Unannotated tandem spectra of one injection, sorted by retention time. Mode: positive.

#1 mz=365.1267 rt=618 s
[90.975,966],
[158.960,581],
[226.947,219],
[243.094,42],
[365.127,999]

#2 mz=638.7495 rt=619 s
[90.974,21],
[129.986,26],
[158.963,51],
[216.921,32],
[226.947,90],
[590.051,64],
[590.386,114],
[590.722,86],
[591.051,29],
[609.066,32],
[624.380,20],
[635.409,76],
[635.654,38],
[638.748,999]

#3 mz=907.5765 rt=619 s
[226.944,64],
[873.582,999],
[874.083,948],
[874.586,561],
[875.088,225],
[875.585,56],
[903.604,55],
[904.104,45]

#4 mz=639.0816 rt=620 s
[90.975,26],
[129.983,23],
[158.959,78],
[216.919,22],
[226.946,41],
[227.950,28],
[265.956,21],
[325.191,21],
[430.836,18],
[590.057,33],
[590.383,45],
[590.720,33],
[635.643,18],
[639.084,999]

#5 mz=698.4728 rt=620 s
[158.960,32],
[218.912,17],
[226.946,190],
[362.916,33],
[430.906,17],
[682.422,23],
[682.685,30],
[682.927,20],
[694.960,22],
[695.203,32],
[695.465,55],
[696.773,25],
[696.941,21],
[698.470,999]

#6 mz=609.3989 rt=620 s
[90.975,12],
[129.982,22],
[158.958,17],
[226.944,28],
[265.952,14],
[337.096,15],
[447.285,15],
[590.052,243],
[590.389,182],
[590.717,76],
[591.051,41],
[591.394,23],
[607.370,13],
[609.399,999]

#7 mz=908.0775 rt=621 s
[226.946,138],
[362.917,59],
[873.583,999],
[874.083,925],
[874.584,478],
[875.088,213],
[875.587,82],
[904.107,86],
[904.611,58]

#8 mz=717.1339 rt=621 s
[90.975,26],
[158.961,35],
[226.945,87],
[232.899,16],
[242.917,29],
[243.934,45],
[398.874,22],
[466.854,23],
[505.328,17],
[682.437,43],
[713.418,26],
[714.195,17],
[715.438,25],
[717.131,999]

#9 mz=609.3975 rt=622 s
[129.986,9],
[158.960,11],
[226.946,14],
[265.956,6],
[337.096,7],
[389.244,8],
[438.277,8],
[505.326,7],
[563.360,10],
[590.050,66],
[590.386,57],
[590.715,33],
[591.061,10],
[609.398,999]

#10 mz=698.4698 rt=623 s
[158.961,67],
[226.946,197],
[362.914,21],
[673.436,19],
[682.438,23],
[694.962,30],
[695.209,34],
[695.454,35],
[695.726,18],
[696.428,37],
[696.677,42],
[696.777,91],
[696.932,32],
[698.470,999]

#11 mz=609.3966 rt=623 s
[389.241,8],
[447.280,9],
[505.325,6],
[563.365,6],
[590.050,10],
[590.382,8],
[609.397,999]

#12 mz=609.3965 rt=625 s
[389.239,6],
[447.279,6],
[505.325,7],
[563.360,7],
[609.397,999]

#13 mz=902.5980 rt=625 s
[117.089,8],
[175.129,7],
[215.137,8],
[226.945,14],
[430.901,7],
[505.320,10],
[563.360,11],
[621.399,10],
[679.445,8],
[737.478,8],
[853.556,6],
[873.577,12],
[874.081,9],
[902.600,999]

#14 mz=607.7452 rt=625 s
[129.984,508],
[186.119,419],
[226.944,480],
[265.954,702],
[331.203,375],
[351.218,384],
[380.232,418],
[389.239,767],
[409.257,560],
[438.271,508],
[447.280,999],
[467.294,509],
[505.319,850],
[563.360,639]

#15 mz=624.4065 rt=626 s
[226.944,50],
[477.976,43],
[539.991,102],
[557.998,46],
[622.011,999],
[624.407,270]

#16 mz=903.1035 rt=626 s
[175.127,6],
[226.945,11],
[362.913,6],
[389.243,8],
[505.317,7],
[563.356,9],
[621.401,9],
[679.440,12],
[737.478,8],
[795.518,7],
[901.591,63],
[903.102,999]

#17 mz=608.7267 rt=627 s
[158.960,30],
[226.949,40],
[265.955,33],
[380.236,60],
[389.238,72],
[390.246,34],
[409.257,64],
[438.275,72],
[447.281,89],
[467.297,60],
[496.317,43],
[505.322,82],
[563.358,79],
[608.725,999]

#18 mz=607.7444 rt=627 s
[117.087,437],
[226.946,400],
[265.958,356],
[313.191,427],
[371.228,374],
[380.234,518],
[389.240,743],
[409.256,520],
[438.278,438],
[447.283,999],
[467.294,432],
[505.322,842],
[563.361,831],
[564.366,366]

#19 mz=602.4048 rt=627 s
[117.089,317],
[380.234,637],
[380.739,303],
[389.239,536],
[409.255,592],
[438.278,622],
[447.281,831],
[467.299,427],
[467.798,317],
[496.318,285],
[505.320,363],
[599.383,770],
[599.716,999],
[600.050,599]

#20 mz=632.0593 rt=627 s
[158.959,92],
[226.946,220],
[608.725,49],
[609.397,938],
[609.731,999],
[610.064,641],
[610.401,255],
[610.736,90]

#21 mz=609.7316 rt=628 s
[389.242,5],
[447.282,6],
[505.320,7],
[563.359,5],
[609.731,999]

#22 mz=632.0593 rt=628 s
[90.975,43],
[158.961,75],
[226.946,236],
[609.398,877],
[609.733,999],
[610.066,558],
[610.402,248],
[610.735,78]

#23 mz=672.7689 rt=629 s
[90.974,15],
[129.986,25],
[158.959,65],
[226.947,46],
[265.954,74],
[389.236,17],
[401.924,15],
[505.320,23],
[609.729,18],
[610.069,20],
[621.424,15],
[669.396,19],
[670.153,15],
[672.768,999]

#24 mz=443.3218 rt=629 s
[129.985,39],
[259.023,34],
[389.156,31],
[441.307,61],
[443.322,999]

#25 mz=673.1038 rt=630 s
[129.984,28],
[158.959,37],
[197.969,22],
[226.945,92],
[265.953,72],
[352.826,17],
[365.125,21],
[609.394,29],
[609.727,15],
[610.069,19],
[670.419,18],
[670.930,16],
[671.427,54],
[673.103,999]

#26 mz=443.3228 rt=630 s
[90.975,38],
[315.087,47],
[441.303,73],
[443.322,999]

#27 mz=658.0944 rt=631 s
[158.960,37],
[216.917,46],
[226.944,58],
[453.249,45],
[521.232,25],
[609.396,275],
[609.732,359],
[610.066,213],
[610.402,101],
[610.738,48],
[638.904,44],
[655.339,43],
[656.402,35],
[658.093,999]

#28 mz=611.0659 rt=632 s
[609.397,999]

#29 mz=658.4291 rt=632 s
[216.913,24],
[226.945,31],
[389.249,20],
[453.247,31],
[609.398,52],
[609.731,179],
[610.063,98],
[610.399,56],
[610.738,29],
[639.149,21],
[655.333,38],
[655.834,21],
[656.671,18],
[658.430,999]

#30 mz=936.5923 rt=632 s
[902.599,986],
[903.102,999],
[903.604,618],
[904.104,252],
[904.609,88]

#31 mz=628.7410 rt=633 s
[226.946,78],
[609.398,999],
[609.732,845],
[610.067,519],
[610.401,192],
[610.737,46],
[628.744,806]

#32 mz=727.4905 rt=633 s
[158.959,17],
[173.148,21],
[216.916,22],
[226.945,54],
[707.126,27],
[707.453,25],
[708.184,17],
[708.446,26],
[712.185,17],
[724.469,18],
[725.423,24],
[725.784,30],
[725.954,21],
[727.488,999]

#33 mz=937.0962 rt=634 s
[226.944,47],
[902.598,999],
[903.100,909],
[903.604,503],
[904.105,243],
[904.607,62]

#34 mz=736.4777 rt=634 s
[90.975,31],
[158.962,60],
[226.945,249],
[265.955,39],
[380.242,17],
[732.934,24],
[733.198,65],
[733.440,55],
[733.712,61],
[733.966,46],
[734.124,23],
[734.210,35],
[734.461,31],
[736.476,999]

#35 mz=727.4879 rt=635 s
[216.917,17],
[226.945,38],
[265.957,16],
[521.234,17],
[706.792,56],
[707.121,56],
[707.466,30],
[708.191,21],
[708.446,20],
[725.420,25],
[725.457,23],
[725.768,14],
[725.957,17],
[727.489,999]

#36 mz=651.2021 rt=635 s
[158.959,42],
[226.945,88],
[337.096,999],
[338.098,273],
[609.397,72],
[628.742,215],
[629.080,225],
[629.411,134],
[629.747,69],
[649.411,69],
[649.660,88]

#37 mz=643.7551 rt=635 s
[158.960,35],
[216.918,30],
[226.947,52],
[437.254,36],
[609.403,29],
[609.731,40],
[627.645,38],
[627.901,29],
[640.390,27],
[641.397,29],
[641.595,28],
[641.639,68],
[641.895,62],
[643.753,999]

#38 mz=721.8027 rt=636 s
[158.960,52],
[216.917,24],
[226.944,151],
[243.935,41],
[686.175,26],
[707.941,17],
[708.204,30],
[708.450,23],
[718.950,28],
[719.201,23],
[719.449,35],
[719.987,28],
[720.133,18],
[721.800,999]

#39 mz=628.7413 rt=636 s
[158.959,7],
[218.912,6],
[226.944,14],
[389.239,7],
[438.275,7],
[447.278,7],
[505.323,10],
[563.357,8],
[609.394,88],
[609.729,77],
[610.061,46],
[610.401,9],
[621.397,7],
[628.741,999]

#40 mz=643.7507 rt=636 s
[158.959,41],
[216.915,22],
[226.944,56],
[265.952,20],
[437.247,23],
[609.399,29],
[627.644,26],
[640.374,28],
[640.593,20],
[641.407,30],
[641.636,31],
[641.895,23],
[642.159,26],
[643.751,999]

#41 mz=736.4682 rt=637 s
[158.960,46],
[216.913,24],
[226.945,309],
[265.955,76],
[362.914,26],
[719.449,32],
[732.952,24],
[733.195,71],
[733.430,50],
[733.696,49],
[733.959,37],
[734.213,38],
[734.788,27],
[736.474,999]

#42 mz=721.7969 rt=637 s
[158.960,51],
[226.945,149],
[243.935,42],
[362.913,13],
[628.744,14],
[686.421,20],
[708.690,14],
[718.471,17],
[718.948,25],
[719.195,24],
[719.461,30],
[719.703,23],
[720.130,14],
[721.798,999]

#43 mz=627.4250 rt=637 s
[158.959,368],
[216.916,407],
[226.944,999],
[389.239,236],
[409.256,346],
[447.280,473],
[496.310,235],
[505.316,224],
[563.357,333],
[609.391,751],
[609.732,719],
[610.060,269],
[621.398,309],
[624.012,268]

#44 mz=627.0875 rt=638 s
[158.959,400],
[216.914,412],
[226.944,899],
[389.240,442],
[409.253,350],
[438.273,458],
[447.277,793],
[467.291,303],
[505.316,482],
[563.359,344],
[609.393,999],
[609.730,375],
[621.397,624],
[624.011,302]

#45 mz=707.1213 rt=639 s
[90.973,24],
[158.957,38],
[226.944,127],
[227.944,20],
[365.125,132],
[366.126,35],
[675.670,20],
[703.933,19],
[704.194,17],
[704.444,33],
[704.953,17],
[705.111,18],
[705.411,91],
[707.121,999]

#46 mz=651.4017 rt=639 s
[226.943,53],
[337.093,610],
[338.097,124],
[628.068,102],
[628.405,75],
[628.739,864],
[629.074,999],
[629.408,640],
[629.743,238],
[630.078,84]

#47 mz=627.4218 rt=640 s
[158.958,445],
[216.916,517],
[226.945,999],
[380.233,552],
[389.239,811],
[409.253,620],
[409.755,316],
[438.275,334],
[447.278,999],
[467.794,309],
[496.316,363],
[505.317,737],
[563.356,632],
[621.392,775]

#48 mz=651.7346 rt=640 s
[226.943,49],
[337.093,446],
[338.096,93],
[628.066,75],
[628.404,99],
[628.740,925],
[629.074,999],
[629.409,624],
[629.742,287],
[630.079,117],
[630.414,46]

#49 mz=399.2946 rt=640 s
[90.975,26],
[129.984,94],
[261.102,38],
[397.284,28],
[399.295,999]

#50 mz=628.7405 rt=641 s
[389.239,7],
[447.278,7],
[563.357,6],
[621.398,7],
[628.740,999]

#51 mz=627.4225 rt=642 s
[226.946,478],
[351.213,303],
[380.233,455],
[389.238,761],
[409.254,477],
[409.756,300],
[438.274,555],
[447.280,999],
[467.295,445],
[496.311,346],
[505.318,689],
[563.359,716],
[621.397,825],
[622.400,353]

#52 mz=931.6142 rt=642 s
[117.088,10],
[175.127,8],
[215.141,5],
[226.942,10],
[389.239,8],
[447.276,8],
[505.313,8],
[563.357,10],
[621.398,8],
[679.432,11],
[737.477,9],
[911.604,5],
[931.615,999]

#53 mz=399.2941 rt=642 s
[129.983,131],
[158.960,37],
[265.952,28],
[309.268,50],
[399.295,999]

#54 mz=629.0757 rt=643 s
[389.240,5],
[447.278,6],
[505.318,7],
[563.359,5],
[621.398,6],
[629.076,999]

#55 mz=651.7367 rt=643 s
[337.094,208],
[338.098,43],
[628.741,852],
[629.076,999],
[629.411,607],
[629.745,308],
[630.079,110]

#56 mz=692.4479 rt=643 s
[158.959,36],
[216.916,67],
[218.917,20],
[226.944,96],
[352.883,28],
[628.750,25],
[629.077,27],
[629.405,16],
[674.925,19],
[689.166,27],
[689.418,29],
[689.700,16],
[690.187,22],
[692.448,999]

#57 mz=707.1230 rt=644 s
[158.958,46],
[226.944,122],
[227.951,19],
[265.956,30],
[365.122,109],
[366.130,38],
[628.747,28],
[629.075,36],
[629.404,24],
[704.190,20],
[704.440,31],
[704.688,19],
[705.407,47],
[707.124,999]

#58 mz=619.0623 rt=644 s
[117.088,336],
[351.214,323],
[380.233,447],
[389.239,474],
[409.254,698],
[409.755,310],
[438.275,556],
[438.778,317],
[447.279,553],
[467.294,572],
[496.314,468],
[505.318,320],
[539.990,377],
[619.063,999]

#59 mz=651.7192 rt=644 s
[337.084,201],
[338.088,43],
[628.723,967],
[629.057,999],
[629.392,668],
[629.726,315],
[630.061,105]

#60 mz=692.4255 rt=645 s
[158.955,37],
[216.910,43],
[226.938,100],
[265.948,22],
[420.859,19],
[628.722,53],
[629.056,56],
[672.074,28],
[672.408,32],
[672.744,21],
[674.905,20],
[689.654,29],
[690.175,25],
[692.428,999]

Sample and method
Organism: Homo sapiens
Instrument: impact
This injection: material: feces; extract: methanol-water (1:1); clinical group: healthy; method: C18 reverse phase, positive ESI, Bruker Maxis Impact
Project: SEED Grants - - Fecal
